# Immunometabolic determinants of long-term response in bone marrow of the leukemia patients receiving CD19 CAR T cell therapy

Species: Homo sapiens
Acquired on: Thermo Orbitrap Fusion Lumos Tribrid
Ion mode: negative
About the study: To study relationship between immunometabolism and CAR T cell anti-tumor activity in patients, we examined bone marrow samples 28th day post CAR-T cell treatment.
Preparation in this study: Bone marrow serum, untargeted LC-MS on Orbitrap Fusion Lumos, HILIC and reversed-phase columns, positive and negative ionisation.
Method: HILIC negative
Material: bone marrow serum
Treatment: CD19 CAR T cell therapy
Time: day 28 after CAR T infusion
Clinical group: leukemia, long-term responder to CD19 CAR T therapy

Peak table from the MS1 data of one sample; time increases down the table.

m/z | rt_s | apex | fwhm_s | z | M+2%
154.099 | 53 | 1.5e5 | 55 | - | -
150.009 | 53 | 1.5e5 | 4 | - | -
321.979 | 53 | 1.2e5 | 2 | - | -
151.006 | 53 | 1.1e5 | 4 | - | -
75.962 | 53 | 1.1e5 | 4 | - | -
84.991 | 53 | 6.9e4 | 14 | - | -
134.895 | 53 | 1.2e6 | 6 | - | -
271.985 | 53 | 5.5e5 | 5 | - | -
157.901 | 53 | 5.3e5 | 3 | - | -
162.982 | 53 | 4.1e5 | 2 | - | -
136.892 | 53 | 3.8e5 | 7 | - | -
695.313 | 53 | 3.6e5 | 2 | 1 | -
216.854 | 53 | 1.8e5 | 15 | - | -
160.937 | 53 | 1.7e5 | 32 | - | -
118.993 | 53 | 1.5e5 | 4 | - | -
364.998 | 53 | 1.1e5 | 4 | - | -
287.003 | 53 | 9.1e4 | 54 | - | -
208.976 | 53 | 7.0e4 | 3 | - | -
155.002 | 54 | 8.1e5 | 5 | - | -
351.164 | 54 | 7.9e5 | 2 | - | -
281.070 | 54 | 6.5e5 | 2 | - | -
481.300 | 54 | 4.2e5 | 3 | 1 | -
341.966 | 54 | 3.5e5 | 5 | - | -
503.127 | 54 | 2.8e5 | 2 | - | -
299.026 | 54 | 2.5e5 | 2 | - | -
288.009 | 54 | 2.0e5 | 2 | - | -
521.331 | 54 | 1.5e5 | 5 | - | -
413.161 | 54 | 1.5e5 | 3 | - | -
135.895 | 54 | 1.4e5 | 6 | - | -
441.108 | 54 | 1.4e5 | 3 | - | -
290.176 | 54 | 1.3e5 | 5 | - | -
515.127 | 54 | 1.1e5 | 3 | - | -
146.908 | 54 | 1.0e5 | 4 | - | -
174.934 | 54 | 9.8e4 | 53 | - | -
99.045 | 54 | 6.9e4 | 3 | - | -
443.248 | 55 | 7.9e5 | 2 | - | -
368.052 | 55 | 6.2e5 | 2 | - | -
350.042 | 55 | 5.2e5 | 2 | - | -
225.008 | 55 | 3.7e5 | 2 | - | -
179.038 | 55 | 3.5e5 | 5 | - | -
166.044 | 55 | 2.2e5 | 4 | - | -
239.129 | 55 | 1.8e5 | 5 | - | -
290.969 | 55 | 1.4e5 | 4 | - | -
227.997 | 55 | 1.3e5 | 3 | - | -
165.019 | 55 | 1.1e5 | 4 | - | -
201.982 | 55 | 9.5e4 | 6 | - | -
519.316 | 55 | 8.3e4 | 3 | - | -
356.172 | 55 | 7.4e4 | 4 | - | -
491.284 | 55 | 1.2e6 | 2 | - | -
353.216 | 55 | 4.5e5 | 3 | - | -
201.957 | 55 | 3.4e5 | 40 | - | -
407.188 | 55 | 2.9e5 | 3 | - | -
265.075 | 55 | 2.1e5 | 6 | - | -
232.925 | 55 | 1.7e5 | 3 | - | -
425.110 | 55 | 1.5e5 | 4 | - | -
143.071 | 55 | 1.5e5 | 54 | - | -
407.169 | 55 | 1.2e5 | 4 | - | -
291.989 | 55 | 1.0e5 | 54 | - | -
187.097 | 55 | 1.0e5 | 3 | - | -
116.010 | 55 | 8.4e4 | 4 | - | -
445.369 | 56 | 9.5e5 | 3 | 1 | -
495.279 | 56 | 8.3e5 | 5 | - | -
172.958 | 56 | 5.0e5 | 2 | - | -
373.045 | 56 | 4.2e5 | 2 | - | -
235.121 | 56 | 4.0e5 | 55 | - | -
352.213 | 56 | 3.5e5 | 6 | - | -
74.991 | 56 | 3.3e5 | 6 | - | -
399.097 | 56 | 2.6e5 | 4 | - | -
393.173 | 56 | 2.3e5 | 2 | - | -
299.044 | 56 | 1.9e5 | 2 | - | -
292.192 | 56 | 1.3e5 | 54 | - | -
251.060 | 56 | 1.1e6 | 5 | - | -
427.216 | 56 | 1.0e6 | 2 | - | -
403.358 | 56 | 9.6e5 | 2 | - | -
405.374 | 56 | 7.8e5 | 2 | - | -
183.012 | 56 | 7.0e5 | 3 | - | -
407.390 | 56 | 6.5e5 | 2 | - | -
211.134 | 56 | 6.0e5 | 5 | - | -
222.158 | 56 | 2.1e5 | 6 | - | -
301.166 | 57 | 7.8e5 | 3 | - | -
447.385 | 57 | 5.7e5 | 5 | - | -
220.147 | 57 | 3.8e5 | 6 | - | -
122.025 | 57 | 3.3e5 | 2 | - | -
323.296 | 58 | 1.3e6 | 2 | - | -
349.311 | 58 | 1.2e6 | 2 | - | -
405.338 | 58 | 1.1e6 | 3 | - | -
429.338 | 58 | 1.1e6 | 3 | - | -
289.999 | 58 | 5.2e5 | 9 | - | -
437.401 | 58 | 1.2e6 | 3 | - | -
461.292 | 58 | 9.8e5 | 2 | - | -
375.185 | 58 | 8.9e5 | 3 | - | -
449.401 | 58 | 8.4e5 | 2 | - | -
391.262 | 58 | 5.8e5 | 4 | - | -
393.338 | 59 | 1.1e6 | 3 | - | -
381.338 | 59 | 9.4e5 | 3 | - | -
372.276 | 59 | 5.5e5 | 3 | - | -
251.096 | 59 | 1.3e6 | 3 | - | -
355.159 | 59 | 9.1e5 | 3 | - | -
321.244 | 59 | 8.4e5 | 2 | - | -
465.395 | 59 | 8.3e5 | 3 | - | -
391.322 | 59 | 8.2e5 | 3 | - | -
188.007 | 59 | 7.9e5 | 5 | - | -
339.254 | 60 | 1.0e6 | 2 | - | -
319.229 | 60 | 1.0e6 | 5 | - | -
118.927 | 60 | 4.6e5 | 2 | - | -
195.045 | 60 | 3.9e5 | 8 | - | -
227.973 | 60 | 3.1e5 | 10 | - | -
159.939 | 60 | 1.3e6 | 12 | - | -
153.019 | 60 | 1.2e6 | 6 | - | -
127.076 | 60 | 1.2e6 | 2 | - | -
497.385 | 60 | 1.1e6 | 2 | - | -
114.934 | 60 | 7.5e5 | 3 | - | -
156.945 | 60 | 5.6e5 | 11 | - | -
119.017 | 60 | 4.5e5 | 2 | - | -
289.992 | 60 | 4.5e5 | 12 | - | -
469.390 | 61 | 1.3e6 | 4 | - | -
571.438 | 61 | 1.2e6 | 3 | 1 | -
237.150 | 61 | 1.0e6 | 2 | - | -
209.118 | 61 | 9.2e5 | 3 | - | -
481.390 | 61 | 7.9e5 | 3 | - | -
158.061 | 61 | 4.3e5 | 3 | - | -
507.406 | 61 | 3.1e5 | 2 | - | -
195.139 | 62 | 8.5e5 | 2 | - | -
169.123 | 62 | 5.9e5 | 2 | - | -
311.186 | 62 | 4.0e5 | 3 | - | -
317.212 | 62 | 3.5e5 | 3 | - | -
407.317 | 62 | 1.3e6 | 3 | - | -
528.167 | 62 | 8.7e5 | 2 | - | -
135.045 | 62 | 7.4e5 | 2 | - | -
607.459 | 62 | 6.8e5 | 2 | - | -
401.343 | 62 | 5.6e5 | 3 | - | -
413.328 | 62 | 5.0e5 | 3 | - | -
570.483 | 62 | 3.9e5 | 2 | - | -
339.254 | 63 | 1.3e6 | 2 | - | -
455.338 | 63 | 1.3e6 | 2 | - | -
609.474 | 63 | 1.2e6 | 2 | - | -
469.354 | 63 | 1.2e6 | 3 | - | -
563.432 | 63 | 1.2e6 | 2 | - | -
327.291 | 63 | 1.1e6 | 4 | - | -
433.297 | 63 | 9.3e5 | 4 | - | -
553.411 | 63 | 8.4e5 | 2 | - | -
367.286 | 63 | 7.3e5 | 2 | - | -
495.370 | 63 | 6.6e5 | 2 | - | -
345.243 | 63 | 6.0e5 | 2 | - | -
325.239 | 63 | 5.3e5 | 6 | - | -
257.212 | 63 | 3.8e5 | 4 | - | -
165.092 | 63 | 3.7e5 | 2 | - | -
199.134 | 63 | 3.2e5 | 2 | - | -
375.203 | 63 | 1.3e6 | 2 | - | -
285.207 | 63 | 1.2e6 | 3 | - | -
337.238 | 63 | 1.0e6 | 2 | - | -
242.176 | 63 | 1.0e6 | 2 | - | -
309.171 | 63 | 1.0e6 | 3 | - | -
319.192 | 63 | 9.4e5 | 2 | - | -
163.077 | 63 | 7.8e5 | 3 | - | -
241.181 | 63 | 7.7e5 | 3 | - | -
233.019 | 63 | 6.8e5 | 2 | - | -
429.301 | 63 | 6.7e5 | 2 | - | -
215.165 | 63 | 6.7e5 | 2 | - | -
243.197 | 63 | 6.6e5 | 2 | - | -
267.196 | 63 | 6.3e5 | 2 | - | -
297.055 | 63 | 6.1e5 | 2 | - | -
253.144 | 63 | 5.7e5 | 2 | - | -
331.192 | 63 | 5.3e5 | 2 | - | -
317.059 | 63 | 4.9e5 | 2 | - | -
299.223 | 63 | 4.5e5 | 4 | - | -
115.040 | 64 | 6.0e5 | 13 | - | -
157.901 | 64 | 1.1e6 | 3 | - | -
129.056 | 64 | 8.3e5 | 10 | - | -
178.880 | 64 | 4.0e5 | 3 | - | -
180.879 | 64 | 1.8e5 | 3 | - | -
158.901 | 64 | 1.7e5 | 3 | - | -
267.028 | 64 | 8.5e4 | 11 | - | -
132.923 | 65 | 8.8e5 | 9 | - | -
101.934 | 65 | 4.1e5 | 10 | - | -
341.966 | 65 | 3.9e5 | 9 | - | -
233.166 | 65 | 2.0e5 | 3 | - | -
259.999 | 65 | 2.0e5 | 10 | - | -
116.921 | 65 | 2.0e5 | 9 | - | -
155.874 | 65 | 1.4e5 | 2 | - | -
352.057 | 65 | 1.1e5 | 9 | - | -
102.932 | 65 | 1.0e5 | 3 | - | -
130.087 | 65 | 9.2e4 | 3 | - | -
283.244 | 65 | 7.5e4 | 5 | - | -
432.015 | 65 | 7.2e4 | 3 | - | -
246.905 | 65 | 7.0e4 | 3 | - | -
761.582 | 65 | 9.2e5 | 2 | 1 | -
759.567 | 65 | 7.6e5 | 2 | 1 | -
320.085 | 65 | 4.7e5 | 3 | - | -
131.944 | 65 | 2.7e5 | 10 | - | -
142.944 | 65 | 2.6e5 | 6 | - | -
146.908 | 65 | 2.4e5 | 3 | - | -
98.939 | 65 | 1.9e5 | 9 | - | -
334.101 | 65 | 1.7e5 | 2 | - | -
148.907 | 65 | 1.1e5 | 3 | - | -
355.264 | 65 | 1.1e5 | 5 | - | -
113.926 | 65 | 8.6e4 | 4 | - | -
151.071 | 65 | 8.4e4 | 12 | - | -
134.895 | 66 | 6.5e5 | 5 | - | -
585.264 | 66 | 1.1e5 | 4 | - | -
133.924 | 66 | 9.3e4 | 4 | - | -
162.982 | 66 | 8.7e4 | 3 | - | -
271.963 | 66 | 6.9e4 | 3 | - | -
136.892 | 67 | 1.8e5 | 5 | - | -
555.442 | 67 | 1.3e5 | 3 | - | -
513.416 | 67 | 1.1e5 | 3 | - | -
589.449 | 67 | 1.1e5 | 3 | - | -
560.477 | 67 | 1.0e5 | 2 | - | -
473.364 | 67 | 4.1e5 | 5 | - | -
89.026 | 67 | 1.5e5 | 5 | - | -
279.241 | 67 | 1.2e5 | 5 | - | -
411.348 | 67 | 1.1e5 | 3 | - | -
89.027 | 67 | 1.1e5 | 5 | - | -
471.348 | 67 | 1.0e5 | 3 | - | -
369.301 | 67 | 9.8e4 | 4 | - | -
306.252 | 67 | 9.4e4 | 5 | - | -
100.936 | 67 | 8.8e4 | 5 | - | -
511.401 | 68 | 6.3e5 | 5 | 1 | -
489.359 | 68 | 5.9e5 | 4 | 1 | -
535.401 | 68 | 5.1e5 | 5 | - | -
540.436 | 68 | 4.6e5 | 5 | - | -
443.317 | 68 | 3.1e5 | 5 | - | -
520.409 | 68 | 3.1e5 | 5 | - | -
399.327 | 68 | 2.7e5 | 3 | - | -
341.270 | 68 | 2.6e5 | 3 | - | -
441.359 | 68 | 2.6e5 | 3 | - | -
565.448 | 68 | 2.5e5 | 4 | 1 | -
409.296 | 68 | 2.4e5 | 5 | - | -
485.385 | 68 | 2.4e5 | 3 | - | -
492.378 | 68 | 2.2e5 | 5 | - | -
407.281 | 68 | 2.1e5 | 5 | - | -
411.312 | 68 | 1.7e5 | 5 | - | -
523.437 | 68 | 1.6e5 | 4 | - | -
578.488 | 68 | 1.5e5 | 3 | - | -
334.048 | 68 | 1.5e5 | 5 | - | -
379.285 | 68 | 1.4e5 | 3 | - | -
161.046 | 68 | 1.3e5 | 10 | - | -
563.432 | 68 | 1.3e5 | 3 | - | -
451.380 | 68 | 1.3e5 | 5 | - | -
597.503 | 68 | 1.2e5 | 3 | - | -
117.056 | 68 | 1.1e5 | 10 | - | -
569.479 | 68 | 1.0e5 | 3 | - | -
609.475 | 68 | 9.4e4 | 3 | - | -
413.328 | 68 | 9.3e4 | 3 | - | -
377.233 | 68 | 9.1e4 | 3 | - | -
299.259 | 68 | 1.1e6 | 4 | - | -
509.385 | 68 | 5.2e5 | 5 | - | -
339.254 | 68 | 4.1e5 | 3 | - | -
435.312 | 68 | 3.5e5 | 5 | 1 | -
353.270 | 68 | 2.2e5 | 4 | - | -
377.270 | 68 | 2.0e5 | 3 | - | -
128.950 | 68 | 1.3e5 | 7 | - | -
314.123 | 68 | 1.2e5 | 13 | - | -
355.285 | 68 | 1.1e5 | 4 | - | -
487.343 | 68 | 1.0e5 | 3 | - | -
333.207 | 69 | 1.1e6 | 3 | 1 | -
313.239 | 69 | 9.6e5 | 3 | 1 | -
483.369 | 69 | 8.3e5 | 4 | 1 | -
277.145 | 69 | 6.8e5 | 3 | - | -
453.323 | 69 | 5.6e5 | 3 | - | -
299.223 | 69 | 5.3e5 | 2 | - | -
319.264 | 69 | 4.9e5 | 2 | - | -
507.369 | 69 | 4.5e5 | 4 | 1 | -
337.239 | 69 | 3.9e5 | 4 | 1 | -
363.254 | 69 | 3.6e5 | 3 | 1 | -
351.254 | 69 | 3.5e5 | 4 | - | -
389.270 | 69 | 3.1e5 | 4 | - | -
323.223 | 69 | 3.1e5 | 3 | - | -
325.239 | 69 | 2.9e5 | 4 | - | -
429.302 | 69 | 2.9e5 | 4 | - | -
349.238 | 69 | 2.8e5 | 3 | - | -
345.280 | 69 | 2.6e5 | 3 | - | -
361.238 | 69 | 2.6e5 | 4 | - | -
505.354 | 69 | 2.3e5 | 3 | - | -
347.223 | 69 | 2.0e5 | 2 | - | -
455.338 | 69 | 1.9e5 | 4 | - | -
551.396 | 69 | 1.6e5 | 3 | - | -
209.155 | 69 | 1.5e5 | 3 | - | -
95.025 | 69 | 1.4e5 | 15 | - | -
230.013 | 69 | 1.1e5 | 8 | - | -
426.008 | 69 | 1.1e5 | 5 | - | -
462.331 | 69 | 1.0e5 | 5 | - | -
469.354 | 69 | 1.0e5 | 3 | - | -
387.254 | 69 | 8.4e4 | 3 | - | -
509.290 | 69 | 7.7e4 | 7 | - | -
321.207 | 69 | 9.9e5 | 2 | 1 | -
170.074 | 69 | 8.1e5 | 2 | - | -
331.192 | 69 | 7.8e5 | 5 | 1 | -
134.061 | 69 | 7.0e5 | 3 | - | -
481.354 | 69 | 6.6e5 | 4 | 1 | -
297.207 | 69 | 6.5e5 | 5 | 1 | -
241.181 | 69 | 5.8e5 | 3 | - | -
239.165 | 69 | 5.1e5 | 3 | - | -
169.066 | 69 | 4.7e5 | 2 | - | -
335.223 | 69 | 3.9e5 | 3 | - | -
479.338 | 69 | 3.7e5 | 4 | 1 | -
165.092 | 69 | 3.6e5 | 3 | - | -
307.192 | 69 | 3.6e5 | 3 | - | -
73.514 | 69 | 3.4e5 | 3 | - | -
267.197 | 69 | 2.9e5 | 3 | - | -
243.197 | 69 | 2.6e5 | 4 | - | -
295.191 | 69 | 2.3e5 | 3 | - | -
330.032 | 69 | 2.0e5 | 4 | - | -
257.212 | 69 | 2.0e5 | 2 | - | -
327.218 | 69 | 1.4e5 | 3 | - | -
451.307 | 69 | 1.2e5 | 8 | - | -
790.561 | 69 | 1.1e5 | 6 | - | -
199.098 | 69 | 9.5e4 | 8 | - | -
431.317 | 70 | 8.3e5 | 3 | 1 | -
283.192 | 70 | 6.4e5 | 3 | - | -
215.165 | 70 | 6.0e5 | 4 | - | -
253.144 | 70 | 5.9e5 | 4 | - | -
154.099 | 70 | 2.1e5 | 14 | - | -
329.176 | 70 | 2.1e5 | 6 | - | -
434.336 | 70 | 1.7e5 | 6 | - | -
477.322 | 70 | 1.4e5 | 3 | - | -
281.176 | 70 | 1.4e5 | 11 | - | -
201.150 | 70 | 1.4e5 | 5 | - | -
165.041 | 70 | 9.5e4 | 10 | - | -
464.315 | 70 | 7.8e4 | 5 | - | -
296.071 | 71 | 7.5e5 | 6 | 1 | -
584.385 | 71 | 1.4e5 | 4 | - | -
762.509 | 71 | 7.6e4 | 4 | - | -
626.347 | 72 | 1.7e5 | 4 | - | -
239.075 | 72 | 1.5e5 | 3 | - | -
102.932 | 72 | 7.0e4 | 3 | - | -
122.033 | 72 | 6.8e4 | 3 | - | -
375.203 | 72 | 7.5e5 | 5 | 1 | -
317.059 | 72 | 5.9e5 | 3 | - | -
267.124 | 72 | 3.3e5 | 2 | - | -
217.042 | 72 | 2.5e5 | 10 | - | -
116.072 | 72 | 1.3e5 | 8 | - | -
211.098 | 72 | 9.6e4 | 5 | - | -
480.310 | 73 | 1.3e6 | 3 | 1 | -
580.363 | 73 | 1.2e6 | 4 | 1 | -
578.347 | 73 | 9.1e5 | 3 | 1 | -
187.134 | 73 | 7.8e5 | 5 | - | -
254.982 | 73 | 6.1e5 | 5 | - | -
508.341 | 73 | 4.9e5 | 5 | 1 | -
602.348 | 73 | 4.0e5 | 4 | 1 | -
245.984 | 73 | 3.6e5 | 20 | - | -
233.155 | 73 | 3.3e5 | 20 | - | -
112.015 | 73 | 3.3e5 | 8 | - | -
506.325 | 73 | 3.2e5 | 3 | 1 | -
421.224 | 73 | 3.0e5 | 5 | 1 | -
241.087 | 73 | 3.0e5 | 3 | - | -
298.015 | 73 | 2.7e5 | 5 | - | -
504.310 | 73 | 2.5e5 | 4 | - | -
303.146 | 73 | 2.2e5 | 6 | - | -
248.080 | 73 | 2.2e5 | 5 | - | -
178.295 | 73 | 2.2e5 | 12 | - | -
288.009 | 73 | 1.9e5 | 3 | - | -
524.279 | 73 | 1.7e5 | 2 | - | -
129.059 | 73 | 1.6e5 | 4 | - | -
129.060 | 73 | 1.5e5 | 3 | - | -
213.034 | 73 | 1.2e5 | 12 | - | -
163.040 | 73 | 1.1e5 | 4 | - | -
427.198 | 73 | 1.1e5 | 7 | - | -
89.027 | 73 | 9.6e4 | 4 | - | -
225.113 | 73 | 9.0e4 | 3 | - | -
538.352 | 73 | 7.9e4 | 2 | - | -
568.362 | 73 | 7.7e4 | 3 | - | -
249.186 | 73 | 7.4e4 | 3 | - | -
179.038 | 73 | 3.6e5 | 8 | - | -
205.035 | 73 | 9.2e4 | 6 | - | -
255.087 | 73 | 8.8e4 | 3 | - | -
131.035 | 73 | 8.0e4 | 6 | - | -
194.989 | 73 | 8.0e4 | 6 | - | -
171.066 | 73 | 7.0e4 | 3 | - | -
365.247 | 73 | 6.9e4 | 4 | - | -
266.018 | 74 | 7.3e5 | 4 | 2 | -
169.123 | 74 | 2.6e5 | 6 | - | -
178.994 | 74 | 2.0e5 | 22 | - | -
202.062 | 74 | 1.5e5 | 5 | - | -
136.991 | 74 | 9.3e4 | 5 | - | -
94.995 | 74 | 8.1e4 | 5 | - | -
170.074 | 75 | 1.1e6 | 3 | 1 | -
93.009 | 75 | 8.1e5 | 2 | - | -
169.066 | 75 | 7.8e5 | 3 | - | -
379.216 | 75 | 6.2e5 | 3 | - | -
391.180 | 75 | 4.6e5 | 13 | - | -
124.991 | 75 | 4.0e5 | 6 | - | -
165.092 | 75 | 3.7e5 | 4 | - | -
298.156 | 75 | 3.7e5 | 15 | - | -
185.097 | 75 | 3.1e5 | 4 | - | -
235.121 | 75 | 3.1e5 | 9 | - | -
126.905 | 75 | 2.1e5 | 8 | - | -
298.247 | 75 | 1.9e5 | 10 | - | -
165.019 | 75 | 1.2e5 | 7 | - | -
425.201 | 75 | 1.1e5 | 2 | - | -
313.174 | 75 | 1.0e5 | 8 | - | -
297.280 | 75 | 9.6e4 | 5 | - | -
287.003 | 75 | 9.1e4 | 12 | - | -
366.273 | 75 | 9.0e4 | 4 | - | -
176.998 | 75 | 8.5e4 | 4 | - | -
98.949 | 75 | 8.5e4 | 4 | - | -
76.970 | 75 | 7.6e4 | 6 | - | -
375.185 | 75 | 7.2e5 | 5 | 1 | -
313.239 | 75 | 6.3e5 | 3 | 1 | -
417.196 | 75 | 4.1e5 | 3 | - | -
